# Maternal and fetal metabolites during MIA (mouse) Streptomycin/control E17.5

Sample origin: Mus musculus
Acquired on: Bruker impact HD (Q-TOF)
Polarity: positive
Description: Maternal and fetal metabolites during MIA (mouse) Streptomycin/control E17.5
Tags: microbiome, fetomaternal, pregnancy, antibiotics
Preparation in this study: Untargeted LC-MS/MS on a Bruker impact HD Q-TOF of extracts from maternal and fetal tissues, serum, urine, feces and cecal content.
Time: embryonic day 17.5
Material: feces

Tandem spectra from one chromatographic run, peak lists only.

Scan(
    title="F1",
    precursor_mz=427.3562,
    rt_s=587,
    peaks={427.359: 1000, 165.090: 940, 149.093: 164, 163.109: 125, 151.074: 102, 191.109: 101, 425.339: 101, 109.100: 98, 166.094: 91, 205.124: 90, 289.218: 86, 111.116: 84, 203.102: 73, 133.102: 69, 175.111: 69, 184.078: 68, 233.148: 65, 163.073: 63, 83.082: 62, 125.135: 62, 301.213: 57, 275.282: 55, 107.082: 54, 177.166: 54, 95.082: 52, 425.302: 49, 75.046: 46, 177.078: 46}
)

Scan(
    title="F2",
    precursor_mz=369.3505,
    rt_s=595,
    peaks={369.351: 1000, 179.182: 239, 149.130: 222, 95.088: 215, 135.114: 201, 133.101: 191, 229.193: 191, 111.112: 177, 88.112: 160, 277.121: 157, 147.117: 150, 163.940: 126, 220.998: 126, 271.238: 119, 203.182: 116, 259.269: 116, 285.146: 113, 199.149: 106, 343.163: 106, 156.141: 102, 206.980: 102, 224.941: 102, 86.096: 99, 121.100: 99, 174.991: 99, 265.044: 99, 117.069: 96, 288.288: 96}
)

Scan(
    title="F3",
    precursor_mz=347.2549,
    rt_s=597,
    peaks={347.256: 1000, 86.099: 68, 136.115: 49, 174.846: 49, 160.046: 43, 193.159: 42, 305.236: 40, 345.220: 39, 308.133: 38, 187.025: 36, 221.007: 36, 79.055: 35, 141.089: 35, 177.000: 35, 146.972: 33, 216.046: 33, 97.103: 32, 109.100: 32, 137.134: 32, 268.791: 32, 136.075: 31, 121.096: 29, 176.970: 29, 295.188: 29, 120.980: 28, 227.121: 28, 232.948: 28, 277.017: 25}
)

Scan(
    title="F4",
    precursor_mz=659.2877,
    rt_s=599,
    peaks={659.285: 1000, 657.398: 106, 387.346: 102, 655.455: 80, 242.279: 65, 550.214: 65, 657.484: 61, 611.389: 58, 656.475: 56, 219.032: 55, 176.208: 53, 508.324: 53, 347.223: 52, 109.030: 50, 184.071: 50, 298.168: 50, 641.435: 50, 279.228: 47, 319.158: 47, 197.190: 45, 525.320: 45, 657.344: 45, 429.341: 44, 621.282: 44, 217.199: 42, 322.100: 42, 393.045: 42, 546.066: 42}
)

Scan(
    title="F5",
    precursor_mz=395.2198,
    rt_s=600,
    peaks={372.202: 1000, 367.194: 920, 349.186: 750, 331.177: 498, 174.990: 473, 189.006: 386, 369.199: 221, 177.005: 219, 167.039: 204, 373.204: 199, 354.204: 194, 203.021: 189, 213.045: 189, 187.001: 182, 351.182: 172, 185.008: 170, 393.307: 165, 195.065: 163, 352.194: 155, 191.107: 153, 173.009: 151, 140.981: 143, 143.001: 129, 191.021: 126, 186.983: 117, 368.196: 114, 213.015: 112, 159.036: 109}
)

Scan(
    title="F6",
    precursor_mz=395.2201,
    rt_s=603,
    peaks={367.195: 1000, 372.203: 892, 349.188: 779, 189.004: 584, 174.990: 503, 331.180: 406, 177.003: 395, 173.006: 386, 393.296: 361, 313.166: 330, 191.022: 291, 368.198: 278, 374.202: 212, 176.988: 203, 373.209: 192, 170.994: 187, 199.001: 178, 199.027: 178, 333.172: 174, 143.000: 165, 390.209: 156, 171.031: 153, 209.086: 153, 205.014: 147, 369.188: 142, 243.092: 140, 203.022: 135, 200.998: 133}
)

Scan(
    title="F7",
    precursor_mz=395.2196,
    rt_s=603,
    peaks={367.200: 1000, 372.203: 710, 177.005: 462, 174.989: 439, 393.300: 413, 349.188: 351, 189.005: 344, 331.177: 331, 187.024: 275, 368.201: 226, 191.104: 215, 142.996: 213, 374.199: 196, 369.192: 194, 184.986: 164, 209.085: 155, 191.024: 151, 158.991: 144, 354.192: 140, 390.205: 136, 170.995: 125, 203.004: 123, 167.031: 122, 395.215: 120, 195.056: 118, 213.042: 118, 205.021: 110, 285.114: 107}
)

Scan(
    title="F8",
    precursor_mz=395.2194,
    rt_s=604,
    peaks={367.198: 1000, 349.192: 889, 372.201: 783, 189.005: 547, 393.299: 521, 331.171: 490, 374.201: 353, 173.009: 349, 369.196: 333, 177.007: 277, 187.025: 256, 203.020: 242, 131.001: 203, 191.004: 200, 354.193: 198, 351.180: 196, 140.985: 188, 350.188: 174, 169.028: 163, 207.069: 147, 116.972: 143, 174.997: 143, 393.239: 141, 333.172: 138, 353.276: 134, 213.043: 126, 176.985: 120, 313.166: 120}
)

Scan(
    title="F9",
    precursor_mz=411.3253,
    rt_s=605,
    peaks={411.327: 1000, 191.105: 548, 173.094: 444, 175.111: 159, 393.317: 136, 192.108: 98, 213.125: 86, 174.101: 81, 394.314: 76, 158.071: 73, 351.289: 59, 109.100: 57, 409.346: 47, 409.324: 44, 95.087: 43, 80.951: 41, 391.341: 41, 392.341: 41, 149.135: 40, 185.100: 38, 149.094: 37, 241.166: 37, 179.182: 33, 325.305: 31, 352.305: 31, 191.064: 31, 143.082: 29, 159.116: 28}
)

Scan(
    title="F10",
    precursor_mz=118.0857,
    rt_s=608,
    peaks={118.086: 1000, 76.934: 26}
)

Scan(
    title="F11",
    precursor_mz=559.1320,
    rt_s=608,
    peaks={559.132: 1000, 225.041: 92, 227.040: 84, 551.384: 84, 301.061: 76, 357.064: 74, 223.061: 70, 557.397: 47, 299.058: 46, 225.064: 44, 191.012: 42, 356.075: 41, 373.095: 41, 373.078: 40, 284.177: 39, 355.074: 39, 551.881: 39, 372.097: 38, 268.992: 37, 310.148: 37, 282.822: 35, 286.009: 33, 163.071: 32, 226.041: 32, 510.801: 31, 539.273: 30, 371.100: 29, 208.988: 28}
)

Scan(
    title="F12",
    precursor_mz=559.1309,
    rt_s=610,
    peaks={559.130: 1000, 373.097: 101, 223.064: 82, 287.007: 73, 357.072: 72, 301.060: 59, 300.060: 53, 372.094: 45, 225.060: 43, 299.062: 40, 225.047: 36, 374.093: 33, 355.068: 32, 224.065: 31, 81.033: 27, 358.072: 26, 286.016: 24, 556.446: 24, 557.248: 24, 285.005: 23, 551.883: 23, 207.032: 23, 557.441: 23, 356.067: 22, 371.102: 21, 298.099: 20, 551.356: 20, 375.095: 19}
)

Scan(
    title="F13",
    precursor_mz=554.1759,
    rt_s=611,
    peaks={371.101: 1000, 223.063: 569, 225.042: 484, 299.060: 471, 355.070: 462, 224.063: 297, 285.010: 234, 372.096: 232, 356.069: 178, 281.049: 171, 373.103: 169, 267.002: 144, 297.081: 137, 226.043: 134, 207.031: 123, 286.015: 117, 300.062: 107, 536.992: 83, 283.033: 79, 519.142: 78, 303.025: 70, 267.999: 66, 551.358: 60, 287.013: 56, 356.036: 53, 227.022: 52, 527.995: 51, 341.940: 46}
)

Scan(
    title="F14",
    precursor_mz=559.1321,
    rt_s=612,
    peaks={559.130: 1000, 373.095: 194, 287.010: 84, 372.103: 75, 356.072: 72, 297.080: 65, 223.062: 60, 557.440: 55, 301.044: 47, 371.103: 44, 225.060: 40, 227.040: 40, 374.095: 40, 300.062: 39, 224.071: 38, 385.227: 38, 557.389: 35, 83.087: 34, 357.069: 32, 423.159: 32, 543.379: 31, 556.386: 31, 557.311: 31, 358.062: 30, 202.117: 26, 557.362: 24, 227.181: 24, 375.074: 24}
)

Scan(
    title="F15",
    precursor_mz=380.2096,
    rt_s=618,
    peaks={357.193: 1000, 339.183: 620, 189.005: 441, 181.051: 201, 174.991: 171, 157.015: 170, 203.021: 154, 380.214: 149, 170.997: 141, 140.986: 133, 185.009: 132, 359.190: 130, 131.001: 125, 253.075: 124, 358.197: 119, 147.001: 111, 154.995: 108, 341.184: 100, 213.044: 98, 199.028: 92, 259.084: 90, 340.179: 87, 191.020: 86, 205.012: 81, 338.338: 81, 142.999: 78, 360.189: 78, 187.820: 76}
)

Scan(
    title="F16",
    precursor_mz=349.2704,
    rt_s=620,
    peaks={349.270: 1000, 113.061: 59, 135.078: 52, 123.081: 50, 344.003: 49, 137.140: 42, 330.234: 41, 149.009: 39, 281.043: 39, 99.077: 37, 330.212: 36, 265.251: 34, 85.100: 33, 259.056: 31, 308.251: 31, 113.132: 20, 347.188: 20}
)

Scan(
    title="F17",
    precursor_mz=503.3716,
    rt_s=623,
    peaks={503.370: 1000, 501.355: 87, 485.362: 33, 500.419: 29, 440.153: 28, 439.140: 21, 421.102: 21, 484.350: 18, 213.165: 16, 483.342: 16, 501.294: 16, 126.090: 14, 421.193: 14, 500.301: 13, 178.061: 13, 381.116: 13, 462.252: 13, 422.135: 12, 393.336: 12, 341.240: 11, 431.158: 11, 466.375: 10, 268.156: 10, 328.062: 10, 339.215: 10, 376.342: 10, 227.053: 10, 356.162: 10}
)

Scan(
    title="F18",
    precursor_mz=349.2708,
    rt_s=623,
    peaks={349.271: 1000, 347.263: 101, 216.832: 79, 123.080: 75, 343.785: 75, 327.111: 70, 285.129: 68, 178.087: 66, 242.995: 64, 93.065: 59, 133.981: 59, 136.064: 59, 323.901: 57, 229.181: 55, 206.088: 53, 347.340: 53, 194.915: 48, 207.173: 48, 295.056: 48, 262.101: 46, 112.970: 44, 117.944: 44, 151.096: 42, 284.203: 39, 304.202: 39, 347.064: 39, 210.066: 37, 264.260: 37}
)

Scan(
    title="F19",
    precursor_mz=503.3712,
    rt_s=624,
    peaks={503.370: 1000, 501.351: 84, 485.363: 49, 87.039: 32, 500.410: 27, 439.147: 26, 113.095: 20, 471.155: 20, 500.464: 19, 315.021: 18, 368.254: 18, 415.161: 17, 255.217: 17, 216.119: 16, 372.209: 16, 328.227: 15, 444.351: 15, 483.361: 15, 257.008: 14, 361.783: 14, 486.366: 14, 203.990: 14, 338.714: 14, 231.091: 13, 285.090: 13, 332.291: 13, 122.098: 13, 467.352: 13}
)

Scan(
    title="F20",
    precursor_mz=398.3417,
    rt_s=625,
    peaks={398.345: 1000, 88.113: 814, 109.101: 448, 159.118: 438, 339.220: 371, 145.106: 352, 81.068: 329, 147.115: 324, 117.073: 276, 79.048: 243, 199.156: 209, 173.128: 200, 357.232: 200, 182.160: 195, 227.180: 195, 161.131: 190, 232.162: 190, 127.114: 186, 184.169: 171, 120.087: 157, 181.056: 157, 226.218: 152, 247.165: 152, 263.883: 152, 297.059: 152, 91.046: 148, 154.009: 148, 313.248: 148}
)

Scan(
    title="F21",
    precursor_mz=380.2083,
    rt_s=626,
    peaks={339.180: 1000, 357.196: 674, 109.106: 289, 359.190: 275, 341.175: 261, 154.996: 234, 83.087: 229, 178.964: 216, 189.003: 197, 184.079: 188, 191.013: 188, 181.061: 183, 203.022: 179, 217.032: 179, 358.173: 161, 199.061: 156, 311.150: 156, 126.928: 151, 297.266: 147, 361.220: 147, 241.196: 138, 173.996: 133, 298.809: 133, 147.123: 128, 176.993: 128, 189.997: 128, 170.965: 124, 171.032: 124}
)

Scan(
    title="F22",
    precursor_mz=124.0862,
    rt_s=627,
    peaks={124.087: 1000, 115.964: 284}
)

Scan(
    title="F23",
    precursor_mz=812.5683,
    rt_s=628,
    peaks={552.534: 1000, 553.537: 325, 812.565: 151, 326.308: 72, 554.543: 41, 534.520: 40, 650.519: 34, 308.296: 29, 552.427: 27, 810.554: 25, 809.550: 24}
)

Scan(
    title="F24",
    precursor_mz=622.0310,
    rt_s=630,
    peaks={622.030: 1000, 619.477: 169, 539.997: 127, 619.344: 93, 620.430: 90, 620.488: 78, 618.475: 76, 605.287: 71, 290.922: 69, 460.352: 61, 245.938: 58, 619.414: 58, 253.216: 57, 446.332: 55, 558.024: 55, 383.186: 54, 620.371: 53, 590.999: 51, 198.082: 50, 228.977: 50, 348.258: 50, 477.971: 50, 600.464: 50, 126.045: 48, 561.316: 47, 172.047: 44, 600.438: 44, 601.446: 44}
)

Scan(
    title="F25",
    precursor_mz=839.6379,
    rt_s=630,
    peaks={431.314: 1000, 432.318: 253, 839.639: 199, 410.341: 43, 409.329: 35, 433.317: 35}
)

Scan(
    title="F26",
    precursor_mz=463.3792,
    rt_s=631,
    peaks={445.365: 1000, 177.091: 726, 463.381: 723, 139.075: 312, 151.078: 291, 427.352: 291, 399.359: 256, 403.363: 256, 291.199: 232, 445.316: 207, 417.256: 203, 461.350: 186, 133.102: 175, 137.059: 161, 118.079: 158, 277.216: 158, 389.317: 154, 307.293: 151, 446.384: 151, 179.073: 147, 127.171: 137, 444.351: 137, 165.090: 133, 185.100: 130, 239.062: 130, 135.120: 126, 435.391: 126, 248.206: 119}
)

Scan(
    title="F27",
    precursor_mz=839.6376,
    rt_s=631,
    peaks={431.313: 1000, 432.316: 236, 839.641: 110, 433.317: 40, 410.334: 20}
)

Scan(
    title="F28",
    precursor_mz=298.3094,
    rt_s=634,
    peaks={256.263: 1000, 298.312: 885, 257.265: 160, 258.273: 42, 214.226: 33, 238.256: 33, 257.211: 33, 193.050: 32, 177.945: 28, 281.121: 27, 86.093: 26, 95.084: 26, 102.092: 26, 88.069: 25, 256.912: 23, 270.019: 22, 283.109: 22, 181.027: 22}
)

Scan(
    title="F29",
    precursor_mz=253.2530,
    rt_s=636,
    peaks={212.147: 1000, 95.082: 824, 238.224: 500, 240.148: 456, 85.102: 382, 97.085: 382, 81.069: 353, 176.983: 338, 233.883: 323, 246.994: 323, 110.104: 309, 226.889: 309, 206.921: 265, 243.996: 191}
)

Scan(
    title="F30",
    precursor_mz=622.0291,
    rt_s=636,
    peaks={622.030: 1000, 619.481: 135, 269.938: 122, 619.371: 99, 331.955: 85, 620.432: 85, 619.415: 83, 558.012: 82, 620.375: 80, 348.258: 79, 618.479: 79, 620.484: 75, 540.001: 64, 228.976: 63, 245.940: 60, 413.975: 58, 600.453: 58, 604.472: 55, 284.254: 53, 125.131: 50, 267.229: 50, 475.994: 48, 137.060: 46, 395.964: 46, 160.072: 45, 293.128: 44, 349.281: 44, 155.012: 43}
)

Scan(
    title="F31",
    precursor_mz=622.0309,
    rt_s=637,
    peaks={622.026: 1000, 619.368: 142, 124.007: 134, 540.005: 134, 618.474: 119, 619.476: 111, 620.491: 105, 348.265: 64, 620.372: 64, 352.255: 63, 600.453: 63, 95.093: 51, 331.954: 50, 334.238: 50, 601.467: 50, 328.206: 48, 559.474: 48, 476.413: 46, 620.421: 46, 243.950: 45, 335.240: 45, 393.961: 45, 531.460: 45, 253.217: 43, 448.286: 41, 544.060: 40, 392.954: 39, 242.926: 38}
)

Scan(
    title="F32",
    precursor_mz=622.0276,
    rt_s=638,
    peaks={622.026: 1000, 619.476: 229, 618.471: 165, 334.248: 163, 601.476: 148, 513.440: 132, 600.451: 132, 600.480: 127, 620.377: 116, 620.431: 111, 620.485: 105, 619.368: 93, 527.287: 91, 366.272: 84, 417.383: 72, 353.248: 69, 232.994: 63, 407.029: 63, 581.372: 63, 559.467: 62, 247.933: 60, 253.275: 60, 295.794: 60, 602.470: 60, 149.047: 58, 214.097: 58, 545.390: 58, 92.866: 56}
)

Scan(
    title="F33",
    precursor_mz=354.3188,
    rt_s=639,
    peaks={331.305: 1000, 354.323: 931, 331.263: 230, 232.052: 186, 262.273: 186, 324.164: 186, 117.077: 181, 115.964: 162, 264.263: 162, 79.020: 157, 236.862: 152, 263.160: 152, 82.946: 147, 147.084: 147, 78.006: 142, 311.186: 142, 315.759: 142, 351.324: 137, 255.011: 127, 175.152: 123, 197.185: 123, 336.323: 123, 97.063: 118, 125.127: 118, 173.133: 118, 337.253: 118, 143.019: 108, 330.867: 108}
)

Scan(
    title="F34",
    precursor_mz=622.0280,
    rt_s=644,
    peaks={622.025: 1000, 619.480: 481, 618.480: 302, 559.461: 148, 620.460: 123, 348.269: 119, 137.063: 117, 417.346: 94, 264.267: 92, 540.016: 92, 393.970: 88, 373.963: 86, 455.985: 86, 214.063: 84, 425.222: 82, 601.478: 82, 531.455: 78, 620.501: 78, 204.085: 72, 600.471: 72, 620.358: 72, 334.228: 70, 337.304: 70, 457.980: 70, 611.801: 68, 203.186: 66, 267.227: 66, 289.141: 64}
)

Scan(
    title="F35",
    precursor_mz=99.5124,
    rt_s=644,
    peaks={97.008: 1000, 99.514: 929, 96.832: 293, 88.004: 243, 74.939: 164}
)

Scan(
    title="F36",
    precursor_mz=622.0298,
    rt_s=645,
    peaks={622.029: 1000, 618.482: 171, 204.082: 113, 620.428: 108, 620.483: 104, 619.356: 95, 540.002: 85, 620.402: 83, 619.481: 82, 558.008: 76, 600.464: 73, 619.560: 71, 247.931: 62, 125.998: 59, 246.989: 58, 254.217: 58, 334.236: 56, 518.496: 56, 95.086: 53, 600.376: 52, 520.042: 51, 203.125: 48, 601.540: 48, 197.086: 46, 89.889: 45, 212.176: 45, 227.065: 45, 379.248: 45}
)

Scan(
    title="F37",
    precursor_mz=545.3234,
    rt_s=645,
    peaks={545.326: 1000, 417.383: 64, 543.359: 51, 151.077: 44, 543.404: 38, 87.043: 34, 503.374: 30, 539.306: 30, 542.518: 29, 143.032: 27, 219.068: 27, 507.154: 27, 295.244: 26, 382.140: 26, 443.525: 26, 479.321: 26, 538.506: 26, 126.075: 25, 114.067: 24, 441.773: 24, 543.465: 24, 306.148: 23, 268.132: 22, 404.863: 22, 83.082: 22, 135.116: 22, 137.129: 22, 273.104: 22}
)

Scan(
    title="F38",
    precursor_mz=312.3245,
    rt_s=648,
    peaks={312.323: 1000, 97.102: 159, 125.131: 89, 310.318: 76, 128.089: 66, 182.039: 62, 248.149: 58, 301.145: 58, 299.120: 56, 154.164: 54, 143.079: 52, 158.089: 52, 107.079: 44, 310.264: 42, 158.008: 40, 174.897: 40, 199.002: 36, 156.985: 34, 295.243: 34, 127.152: 32, 310.168: 24}
)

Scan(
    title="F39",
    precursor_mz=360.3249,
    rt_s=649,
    peaks={360.327: 1000, 122.096: 109, 353.837: 83, 149.018: 76, 81.071: 72, 336.937: 70, 230.011: 68, 313.196: 59, 133.098: 57, 105.071: 54, 121.944: 54, 354.830: 54, 157.101: 52, 185.041: 50, 238.987: 50, 355.824: 50, 358.305: 50, 201.163: 48, 256.267: 48, 239.982: 44, 112.120: 41, 157.000: 41, 196.088: 41, 283.155: 41, 223.006: 39, 289.804: 39, 317.930: 39, 128.144: 37}
)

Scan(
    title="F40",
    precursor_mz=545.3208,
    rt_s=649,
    peaks={545.321: 1000, 417.375: 240, 137.060: 129, 138.063: 97, 316.127: 92, 543.420: 73, 522.979: 64, 125.132: 62, 184.168: 60, 523.989: 60, 249.096: 58, 116.074: 54, 304.128: 54, 498.513: 54, 541.941: 52, 184.074: 51, 340.145: 51, 341.928: 51, 503.713: 51, 284.289: 49, 453.369: 49, 504.984: 47, 543.332: 47, 234.111: 45, 245.934: 45, 353.055: 45, 176.996: 43, 542.368: 43}
)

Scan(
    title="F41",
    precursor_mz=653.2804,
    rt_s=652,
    peaks={653.283: 1000, 552.534: 470, 553.538: 284, 597.217: 279, 650.516: 247, 409.068: 177, 353.005: 162, 385.160: 134, 147.114: 83, 598.224: 83, 554.551: 82, 535.522: 78, 534.534: 73, 329.097: 65, 410.077: 62, 650.427: 60, 599.217: 49, 372.017: 47, 651.348: 45, 651.567: 45, 541.161: 43, 509.481: 42, 636.499: 42, 651.453: 42, 371.653: 40, 326.169: 39, 368.710: 39, 132.082: 37}
)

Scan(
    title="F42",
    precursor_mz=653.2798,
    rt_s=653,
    peaks={653.278: 1000, 552.536: 411, 553.536: 238, 597.227: 212, 353.001: 171, 409.065: 169, 541.148: 162, 598.231: 145, 651.496: 135, 650.526: 120, 326.299: 113, 355.002: 92, 225.038: 79, 273.030: 76, 650.499: 74, 534.538: 73, 534.514: 71, 597.168: 61, 490.316: 59, 147.119: 56, 633.484: 56, 552.266: 54, 99.076: 53, 257.150: 53, 358.765: 53, 427.080: 53, 115.077: 51, 359.026: 51}
)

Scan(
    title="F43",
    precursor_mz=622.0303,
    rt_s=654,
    peaks={622.027: 1000, 397.381: 358, 619.480: 280, 398.389: 246, 618.474: 140, 175.147: 111, 348.253: 107, 540.002: 102, 619.361: 94, 188.067: 91, 620.420: 83, 137.059: 81, 600.460: 72, 222.090: 65, 167.944: 64, 204.090: 64, 266.284: 64, 620.463: 64, 243.212: 62, 189.075: 60, 295.208: 60, 420.046: 59, 157.126: 57, 288.291: 57, 248.917: 56, 528.635: 56, 361.752: 51, 277.125: 49}
)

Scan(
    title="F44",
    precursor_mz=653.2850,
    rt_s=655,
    peaks={552.530: 1000, 553.534: 572, 653.280: 550, 651.505: 250, 650.533: 233, 597.216: 218, 210.078: 193, 651.570: 172, 309.297: 157, 311.285: 117, 650.490: 117, 636.595: 100, 280.256: 95, 593.280: 95, 623.045: 93, 205.083: 90, 254.154: 88, 521.263: 88, 624.486: 83, 638.091: 83, 183.114: 80, 240.094: 80, 265.114: 80, 284.296: 78, 509.466: 78, 534.969: 75, 555.542: 75, 266.288: 73}
)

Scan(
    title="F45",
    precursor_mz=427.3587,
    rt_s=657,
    peaks={427.357: 1000, 165.090: 181, 81.069: 125, 409.349: 107, 121.102: 103, 149.138: 72, 109.098: 64, 147.116: 64, 175.109: 63, 411.365: 60, 95.082: 59, 253.195: 57, 131.083: 56, 185.065: 56, 394.744: 48, 193.015: 46, 155.103: 45, 347.734: 45, 167.063: 43, 245.191: 42, 330.293: 42, 425.376: 42, 97.064: 41, 99.990: 41, 179.111: 41, 326.282: 41, 97.103: 39, 405.225: 39}
)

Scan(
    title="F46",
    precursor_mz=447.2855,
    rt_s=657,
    peaks={447.285: 1000, 183.041: 121, 155.011: 101, 166.988: 74, 445.248: 67, 427.258: 63, 137.056: 59, 107.044: 57, 427.352: 53, 428.364: 47, 391.728: 44, 345.236: 41, 81.071: 40, 185.058: 39, 445.411: 39, 165.088: 36, 427.395: 36, 187.026: 34, 415.456: 34, 137.023: 32, 175.163: 31, 97.092: 30, 163.001: 30, 249.209: 30, 425.757: 30, 432.204: 30, 285.258: 29, 201.107: 28}
)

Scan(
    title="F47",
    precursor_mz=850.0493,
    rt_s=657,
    peaks={807.995: 1000, 850.051: 477, 809.003: 170, 675.972: 163, 535.271: 103, 846.486: 103, 385.281: 96, 755.351: 92, 503.376: 89, 387.035: 85, 185.078: 83, 427.361: 78, 847.646: 76, 116.072: 74, 138.050: 74, 347.146: 74, 377.852: 72, 807.231: 72, 297.010: 69, 390.275: 69, 810.023: 69, 245.945: 67, 280.164: 67, 532.294: 65, 665.427: 65, 846.545: 65, 136.073: 63, 380.975: 63}
)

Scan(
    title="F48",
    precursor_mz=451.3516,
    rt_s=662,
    peaks={451.354: 1000, 183.041: 458, 155.011: 165, 98.982: 109, 431.388: 99, 359.249: 43, 165.094: 40, 123.045: 38, 449.360: 37, 166.095: 36, 183.005: 35, 97.101: 28, 434.363: 25, 449.291: 22, 325.309: 20, 392.673: 20, 204.120: 20, 341.264: 20, 95.987: 19, 430.374: 19, 177.161: 18, 448.391: 18, 432.399: 17, 388.989: 17, 145.103: 16, 82.079: 16, 99.044: 16, 410.215: 16}
)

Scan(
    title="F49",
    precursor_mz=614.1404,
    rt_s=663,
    peaks={223.065: 1000, 225.044: 979, 579.107: 687, 371.099: 651, 299.063: 577, 149.044: 517, 359.028: 481, 167.058: 420, 611.386: 387, 415.038: 346, 355.075: 338, 581.106: 308, 400.983: 294, 357.069: 289, 595.437: 283, 580.110: 272, 416.036: 267, 614.135: 256, 431.067: 250, 360.029: 242, 361.022: 234, 563.077: 231, 226.042: 220, 357.042: 220, 373.091: 217, 594.390: 214, 611.462: 206, 612.468: 206}
)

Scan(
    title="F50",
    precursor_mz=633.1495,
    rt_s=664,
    peaks={633.149: 1000, 373.103: 124, 371.099: 111, 357.069: 104, 372.107: 95, 374.099: 76, 299.060: 57, 223.057: 55, 301.054: 54, 224.063: 53, 358.070: 52, 631.467: 52, 447.124: 51, 225.039: 51, 630.441: 50, 225.059: 49, 361.031: 42, 226.042: 38, 630.504: 35, 355.066: 34, 288.012: 31, 631.402: 29, 227.036: 29, 216.142: 27, 267.999: 27, 286.017: 26, 285.014: 25, 356.073: 23}
)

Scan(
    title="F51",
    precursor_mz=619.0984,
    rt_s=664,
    peaks={619.097: 1000, 617.475: 496, 87.046: 89, 223.064: 88, 253.217: 81, 225.042: 78, 616.448: 69, 600.472: 58, 349.238: 57, 455.991: 56, 225.060: 51, 301.058: 46, 117.090: 44, 311.951: 44, 329.967: 44, 433.064: 42, 397.174: 40, 601.483: 40, 477.994: 39, 266.286: 36, 581.095: 36, 616.329: 36, 345.978: 35, 481.446: 35, 226.041: 34, 446.909: 34, 325.126: 33, 331.947: 33}
)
